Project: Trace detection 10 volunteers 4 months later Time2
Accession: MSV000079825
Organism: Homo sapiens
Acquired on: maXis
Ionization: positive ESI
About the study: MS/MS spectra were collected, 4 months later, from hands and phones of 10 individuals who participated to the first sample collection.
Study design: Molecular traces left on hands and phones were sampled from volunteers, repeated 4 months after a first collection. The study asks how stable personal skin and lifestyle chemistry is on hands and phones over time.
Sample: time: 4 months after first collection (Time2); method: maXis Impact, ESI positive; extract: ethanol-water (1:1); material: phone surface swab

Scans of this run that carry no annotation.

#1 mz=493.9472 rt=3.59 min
[177.116,100]
[133.085,86]
[492.266,75]
[144.075,58]
[89.061,51]
[267.152,45]
[405.213,43]
[236.113,37]
[474.144,34]
[278.166,33]
[155.097,32]
[491.262,32]
[301.150,32]
[392.722,32]
[394.112,31]
[283.103,30]
[291.163,30]
[217.118,29]
[315.176,29]
[373.157,29]
[233.056,28]
[305.156,28]
[311.193,28]
[203.105,28]
[373.088,28]
[439.233,28]
[493.954,28]
[129.062,27]
[265.156,27]
[481.252,27]
[232.167,27]
[269.149,27]
[339.073,27]

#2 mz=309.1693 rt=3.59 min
[309.170,100]
[109.101,51]
[291.161,47]
[143.043,40]
[213.092,39]
[135.075,38]
[151.116,36]
[291.188,36]
[169.100,32]
[277.171,32]
[273.193,31]
[109.064,30]
[155.106,29]
[148.088,28]
[275.159,28]
[293.129,28]
[291.134,27]
[291.202,27]
[99.047,25]
[293.211,25]
[101.064,25]
[250.179,25]
[157.105,24]
[165.094,24]
[240.096,24]
[261.099,24]
[95.085,23]
[213.127,23]
[299.174,23]
[246.147,23]
[184.068,22]
[277.811,22]
[225.104,21]
[263.133,21]
[97.110,21]
[95.052,20]

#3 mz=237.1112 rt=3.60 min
[237.109,100]
[195.104,9]
[213.112,9]
[146.039,8]
[195.064,8]
[145.100,7]
[110.980,7]
[196.963,7]
[192.103,7]
[95.093,7]
[97.102,7]
[227.130,7]
[157.091,7]
[143.096,7]
[194.044,7]
[153.053,6]
[176.080,6]
[194.957,6]
[201.008,6]
[193.064,6]
[219.175,6]
[154.937,6]
[123.111,6]
[193.087,6]
[219.130,5]
[155.096,5]
[227.082,5]
[174.126,5]
[219.030,4]
[221.156,4]
[219.101,4]
[229.054,4]
[200.247,4]
[215.104,4]

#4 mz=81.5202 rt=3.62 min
[79.018,100]
[79.521,58]
[79.030,21]
[79.399,20]

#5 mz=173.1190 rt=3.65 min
[132.004,100]
[95.084,89]
[113.094,74]
[155.110,71]
[137.099,67]
[150.011,38]
[173.122,36]
[109.103,34]
[156.109,31]
[147.061,27]
[151.018,27]
[93.073,26]
[89.020,24]
[96.093,24]
[121.961,23]
[119.086,20]
[86.009,19]
[127.112,19]
[138.096,17]
[155.133,17]
[83.085,16]
[96.879,16]
[171.135,7]
[131.054,6]
[119.155,5]
[157.020,5]

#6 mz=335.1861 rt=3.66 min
[335.183,100]
[317.116,94]
[318.105,35]
[167.072,32]
[176.027,32]
[331.178,28]
[107.050,27]
[125.095,27]
[304.069,27]
[320.099,26]
[137.096,25]
[158.999,24]
[245.043,24]
[195.102,24]
[211.130,24]
[267.109,23]
[228.097,23]
[303.125,23]
[159.122,22]
[201.000,22]
[225.110,22]
[229.090,22]
[231.064,21]
[267.916,21]
[333.183,21]
[87.024,20]
[147.068,20]
[213.162,20]
[219.007,19]
[186.041,19]
[273.163,19]
[318.162,19]
[98.980,18]
[206.054,18]
[249.104,18]
[292.057,17]

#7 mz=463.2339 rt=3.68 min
[283.167,100]
[307.166,94]
[107.050,85]
[189.127,69]
[171.080,50]
[373.177,47]
[349.182,44]
[131.050,40]
[463.234,38]
[308.172,35]
[284.177,34]
[173.061,30]
[199.122,29]
[410.194,29]
[281.151,25]
[347.136,23]
[120.039,22]
[293.150,22]
[145.062,22]
[157.155,22]
[167.061,22]
[263.162,22]
[458.331,22]
[191.108,21]
[282.153,21]
[137.062,21]
[208.081,21]
[279.143,21]
[350.176,21]
[415.136,20]
[97.030,20]
[173.104,20]
[237.032,20]
[261.132,20]
[332.168,20]
[407.266,20]

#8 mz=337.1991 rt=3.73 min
[335.182,100]
[170.085,57]
[268.099,53]
[299.078,49]
[317.119,46]
[167.108,45]
[149.061,44]
[178.133,42]
[154.020,42]
[221.112,42]
[250.076,42]
[123.045,41]
[178.088,41]
[176.030,40]
[276.023,40]
[127.080,40]
[288.122,40]
[197.114,39]
[270.123,38]
[183.992,38]
[114.105,37]
[176.096,37]
[251.131,37]
[257.159,36]
[235.093,35]
[285.150,35]
[268.073,34]
[318.203,33]
[265.155,33]
[317.073,33]
[280.165,32]
[293.215,32]
[279.133,31]
[228.079,31]
[267.119,31]
[297.103,31]

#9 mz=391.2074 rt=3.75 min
[391.211,100]
[149.022,40]
[357.133,30]
[373.195,30]
[279.080,29]
[337.233,29]
[97.028,28]
[107.049,28]
[169.043,28]
[378.112,27]
[233.151,26]
[115.075,26]
[172.102,26]
[171.101,24]
[125.096,24]
[259.199,24]
[349.145,24]
[131.048,24]
[299.168,23]
[389.197,22]
[176.078,22]
[205.118,22]
[318.162,22]
[383.213,22]
[170.064,21]
[233.072,21]
[150.032,21]
[158.966,21]
[357.193,21]
[359.144,21]
[253.122,20]
[332.157,20]
[338.191,20]
[371.154,20]
[110.110,20]
[219.101,20]

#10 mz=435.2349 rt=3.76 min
[435.239,100]
[433.222,37]
[417.221,32]
[245.146,25]
[415.241,23]
[417.275,16]
[328.158,16]
[153.053,15]
[152.065,15]
[227.129,15]
[145.100,15]
[433.144,15]
[177.112,14]
[125.102,14]
[166.088,14]
[190.103,14]
[241.100,13]
[326.225,13]
[107.047,13]
[359.156,13]
[267.096,13]
[163.073,12]
[235.092,12]
[361.188,12]
[148.054,12]
[307.193,12]
[403.128,12]
[208.079,12]
[350.198,11]
[329.143,11]
[341.096,11]
[194.113,11]
[255.114,11]
[291.079,11]
[299.158,11]
[419.262,11]

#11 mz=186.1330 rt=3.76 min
[145.106,100]
[163.114,60]
[86.962,42]
[144.959,36]
[170.064,36]
[127.093,35]
[162.012,35]
[99.064,33]
[149.103,33]
[167.108,33]
[144.002,32]
[125.992,30]
[169.118,30]
[145.072,29]
[128.098,29]
[164.116,27]
[143.963,24]
[161.982,23]
[109.095,23]
[141.984,23]
[140.992,22]
[121.101,21]
[131.087,20]
[168.071,19]
[167.146,17]
[186.132,16]
[137.034,13]
[170.015,13]
[123.116,8]

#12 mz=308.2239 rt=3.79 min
[308.221,100]
[290.209,20]
[262.223,12]
[291.215,12]
[249.109,11]
[268.108,8]
[247.189,8]
[210.145,8]
[271.095,8]
[99.044,7]
[291.242,7]
[159.115,7]
[236.010,7]
[205.181,7]
[189.135,7]
[127.105,6]
[235.093,6]
[266.121,6]
[192.136,6]
[206.157,6]
[234.077,6]
[261.087,6]
[291.169,6]
[125.060,6]
[137.097,6]
[190.086,6]
[249.130,6]
[165.048,6]
[169.056,6]
[263.217,5]
[291.116,5]
[306.667,5]
[97.032,5]
[257.121,5]
[161.134,5]
[179.129,5]

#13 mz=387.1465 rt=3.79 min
[351.124,100]
[276.078,64]
[369.130,63]
[195.066,58]
[167.073,52]
[370.129,48]
[385.220,47]
[247.077,44]
[191.067,42]
[359.137,41]
[215.071,40]
[337.109,40]
[269.175,39]
[387.144,39]
[163.085,36]
[234.993,35]
[224.069,33]
[93.068,33]
[258.086,32]
[291.102,31]
[319.086,31]
[235.035,30]
[262.017,30]
[327.185,30]
[237.090,30]
[329.092,30]
[175.076,29]
[309.083,29]
[146.034,29]
[187.077,29]
[338.108,29]
[360.809,29]
[141.089,28]
[268.073,28]
[293.102,28]
[364.079,28]

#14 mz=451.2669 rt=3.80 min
[451.265,100]
[449.249,72]
[245.138,25]
[93.984,22]
[217.144,22]
[225.114,21]
[133.092,20]
[325.111,20]
[409.736,20]
[359.114,19]
[280.128,19]
[289.170,19]
[317.204,19]
[433.206,19]
[144.086,18]
[394.238,18]
[291.174,18]
[223.097,18]
[308.090,18]
[105.069,17]
[181.128,17]
[307.151,17]
[346.069,17]
[216.104,17]
[243.147,17]
[274.197,17]
[107.088,17]
[323.087,17]
[271.177,16]
[321.165,16]
[361.233,16]
[416.260,16]
[443.729,16]
[265.077,16]
[433.262,16]
[393.117,15]

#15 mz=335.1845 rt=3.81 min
[335.185,100]
[333.210,17]
[208.053,10]
[147.092,10]
[333.168,9]
[305.086,9]
[145.096,9]
[165.094,9]
[184.073,9]
[251.090,9]
[123.093,8]
[187.115,8]
[83.943,8]
[187.066,8]
[299.154,8]
[201.158,8]
[135.010,7]
[206.111,7]
[293.252,7]
[143.108,7]
[230.136,7]
[279.076,7]
[273.124,7]
[211.075,7]
[295.191,7]
[155.086,6]
[271.164,6]
[201.025,6]
[316.227,6]
[268.092,6]
[291.150,5]
[302.139,5]
[252.065,5]
[280.145,5]
[209.090,5]
[279.159,5]

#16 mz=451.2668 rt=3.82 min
[451.261,100]
[449.249,75]
[287.147,35]
[335.179,22]
[293.181,20]
[133.086,16]
[413.211,16]
[234.093,16]
[205.084,16]
[307.151,16]
[148.083,15]
[245.141,15]
[98.984,14]
[171.078,14]
[448.265,14]
[209.113,14]
[195.099,14]
[249.151,14]
[296.155,13]
[336.158,13]
[195.141,13]
[239.117,13]
[377.191,13]
[125.094,13]
[209.087,13]
[276.185,13]
[298.115,13]
[191.105,12]
[267.148,12]
[351.159,12]
[227.127,12]
[269.132,12]
[393.172,12]
[433.272,12]
[449.081,12]
[181.053,12]

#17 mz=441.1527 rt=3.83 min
[441.156,100]
[439.263,59]
[171.101,56]
[438.259,48]
[213.101,47]
[294.113,32]
[406.768,32]
[324.064,30]
[242.111,29]
[256.113,28]
[239.111,27]
[396.078,27]
[421.142,27]
[215.131,27]
[358.989,27]
[382.197,27]
[227.130,26]
[278.063,26]
[336.071,26]
[399.130,26]
[205.129,26]
[393.717,26]
[201.119,25]
[318.130,25]
[271.151,25]
[285.103,25]
[424.282,25]
[162.070,24]
[422.147,24]
[425.220,24]
[269.146,24]
[242.145,23]
[422.724,23]
[425.298,23]
[261.132,22]
[267.128,22]

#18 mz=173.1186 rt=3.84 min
[155.107,100]
[95.085,25]
[156.110,18]
[132.004,11]
[109.103,9]
[85.030,8]
[127.113,8]
[167.064,7]
[131.954,6]
[150.012,6]
[126.056,6]
[154.964,6]
[87.044,6]
[94.070,6]
[110.034,6]
[139.002,5]
[102.065,5]
[87.891,5]
[119.083,5]
[137.102,5]
[138.098,5]
[93.068,5]
[136.082,5]
[142.045,5]
[76.098,5]
[113.060,5]
[173.118,5]
[120.085,5]
[143.976,4]
[157.122,4]

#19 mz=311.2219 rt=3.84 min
[149.097,100]
[275.202,96]
[181.124,71]
[242.114,70]
[271.098,65]
[309.182,64]
[191.109,62]
[193.069,62]
[232.097,62]
[183.155,57]
[206.074,57]
[128.994,56]
[147.080,56]
[226.071,56]
[246.132,56]
[288.108,56]
[295.225,56]
[85.072,54]
[247.094,54]
[249.079,54]
[296.194,53]
[95.085,52]
[209.118,51]
[125.095,50]
[126.101,50]
[141.164,50]
[172.136,50]
[259.080,50]
[272.098,50]
[169.102,49]
[260.164,49]
[216.077,47]
[150.095,46]
[281.171,46]
[294.173,46]
[100.086,46]

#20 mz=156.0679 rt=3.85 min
[95.085,100]
[85.028,88]
[137.096,77]
[141.027,69]
[93.070,68]
[110.105,66]
[139.122,63]
[81.031,61]
[130.997,61]
[99.040,59]
[128.037,59]
[128.114,57]
[98.093,56]
[119.086,56]
[99.081,54]
[97.069,52]
[139.084,45]
[109.103,44]
[138.095,42]
[98.961,34]
[111.077,34]
[154.019,29]
[111.137,27]

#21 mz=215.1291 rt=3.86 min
[151.112,100]
[215.132,100]
[197.119,67]
[109.104,62]
[123.080,56]
[169.122,50]
[151.074,48]
[133.099,46]
[193.136,34]
[152.116,33]
[213.098,33]
[142.103,33]
[201.096,32]
[199.086,31]
[163.141,30]
[95.087,29]
[139.002,23]
[169.089,23]
[181.161,22]
[182.054,22]
[170.843,19]
[127.069,19]
[152.994,19]
[99.079,18]
[170.131,17]
[170.194,17]
[161.094,16]
[173.119,11]
[152.165,7]
[198.242,6]
[151.190,6]
[142.067,4]

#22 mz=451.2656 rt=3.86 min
[451.269,100]
[449.253,94]
[237.105,33]
[433.253,29]
[111.039,18]
[365.082,18]
[335.178,17]
[435.105,16]
[279.199,16]
[348.030,15]
[377.151,15]
[241.069,15]
[390.179,15]
[312.166,15]
[341.239,15]
[416.694,15]
[169.095,15]
[345.103,14]
[125.064,14]
[209.156,14]
[309.157,14]
[137.062,13]
[409.136,13]
[242.096,13]
[249.113,13]
[305.135,13]
[359.152,13]
[385.964,13]
[421.179,13]
[242.127,13]
[422.119,13]
[209.076,12]
[291.150,12]
[393.235,12]
[165.087,12]
[195.100,12]

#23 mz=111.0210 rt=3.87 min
[98.007,100]
[88.025,70]
[109.016,58]
[87.003,57]
[79.014,54]
[99.016,50]
[91.006,47]
[105.925,12]
[102.033,10]

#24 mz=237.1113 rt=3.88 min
[237.110,100]
[179.080,21]
[191.100,21]
[227.097,21]
[171.065,19]
[171.085,19]
[195.135,18]
[195.063,17]
[193.092,15]
[221.151,15]
[208.918,14]
[161.061,13]
[226.082,13]
[149.068,13]
[169.978,13]
[153.943,12]
[175.107,12]
[158.097,12]
[191.062,11]
[165.099,11]
[210.148,11]
[201.124,11]
[140.100,10]
[195.940,10]
[147.119,10]
[190.116,10]
[219.131,10]
[191.139,9]
[175.967,6]
[205.129,5]

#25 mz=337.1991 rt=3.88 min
[337.200,100]
[335.190,24]
[335.185,23]
[257.070,21]
[309.108,14]
[168.097,13]
[183.111,12]
[335.244,11]
[166.098,11]
[278.146,11]
[187.028,11]
[263.143,11]
[295.127,11]
[305.201,11]
[305.706,11]
[82.025,10]
[279.160,10]
[291.129,10]
[245.066,10]
[319.187,9]
[135.115,9]
[185.133,9]
[193.111,8]
[335.138,8]
[251.201,8]
[335.080,8]
[291.142,8]
[135.079,7]
[157.128,7]
[293.140,7]
[223.070,7]
[312.121,7]
[299.037,6]
[320.150,6]
[229.166,6]
[275.071,6]

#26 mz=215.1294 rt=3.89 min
[197.122,100]
[105.050,64]
[215.130,63]
[123.120,62]
[155.106,62]
[151.080,61]
[185.133,58]
[85.028,55]
[169.117,53]
[174.126,53]
[185.976,53]
[125.095,49]
[109.105,48]
[179.099,48]
[204.076,47]
[133.102,45]
[198.113,45]
[153.122,44]
[151.110,40]
[141.089,38]
[176.094,38]
[123.078,35]
[169.090,35]
[110.108,34]
[197.058,33]
[181.118,24]
[135.102,13]

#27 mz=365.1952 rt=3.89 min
[365.195,100]
[195.101,46]
[363.218,44]
[363.174,38]
[285.103,26]
[310.204,25]
[250.132,24]
[363.252,24]
[133.026,23]
[169.077,22]
[186.052,22]
[97.061,21]
[317.109,21]
[91.059,21]
[95.083,21]
[152.126,21]
[182.054,21]
[240.078,21]
[314.213,21]
[320.182,21]
[329.168,21]
[112.088,20]
[251.085,20]
[269.218,20]
[256.193,19]
[183.097,19]
[239.151,19]
[93.068,18]
[139.038,18]
[167.067,18]
[251.153,18]
[295.227,18]
[167.090,18]
[233.105,18]
[239.074,18]
[197.089,17]

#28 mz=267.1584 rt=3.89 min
[267.159,100]
[168.110,29]
[111.082,29]
[175.115,28]
[195.096,28]
[217.094,27]
[133.102,26]
[150.105,26]
[226.980,25]
[193.125,24]
[135.081,24]
[107.088,22]
[167.105,21]
[96.089,21]
[155.116,21]
[192.028,21]
[220.905,21]
[155.071,20]
[95.085,19]
[209.053,19]
[225.119,19]
[251.163,18]
[249.142,17]
[243.091,16]
[251.125,16]
[233.169,13]
[241.119,13]
[145.845,9]
[136.868,8]
[251.286,6]
[251.229,4]

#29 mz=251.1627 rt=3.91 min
[251.162,100]
[162.103,16]
[175.111,12]
[159.059,11]
[169.123,11]
[241.072,10]
[201.079,10]
[190.141,9]
[241.137,9]
[151.109,8]
[229.986,8]
[191.136,8]
[127.075,8]
[210.090,8]
[225.959,8]
[165.053,8]
[113.127,7]
[187.977,7]
[234.154,7]
[245.109,7]
[122.104,6]
[152.114,6]
[220.819,6]
[235.170,6]
[193.161,6]
[221.225,4]
[233.111,4]
[220.864,4]
[230.119,3]
[84.957,3]
[231.122,3]
[162.058,3]

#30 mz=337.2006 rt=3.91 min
[337.198,100]
[335.193,28]
[335.181,23]
[319.189,19]
[318.215,17]
[277.147,16]
[179.107,16]
[149.098,15]
[79.053,15]
[291.191,15]
[175.131,14]
[179.072,14]
[283.067,14]
[257.249,14]
[195.105,13]
[335.216,13]
[187.143,12]
[277.181,12]
[254.200,12]
[265.125,12]
[193.078,12]
[97.065,11]
[279.123,11]
[271.095,11]
[251.118,10]
[303.198,10]
[177.051,10]
[193.117,10]
[317.211,10]
[191.023,10]
[200.997,10]
[295.188,9]
[301.171,9]
[177.003,9]
[321.140,8]
[321.112,8]
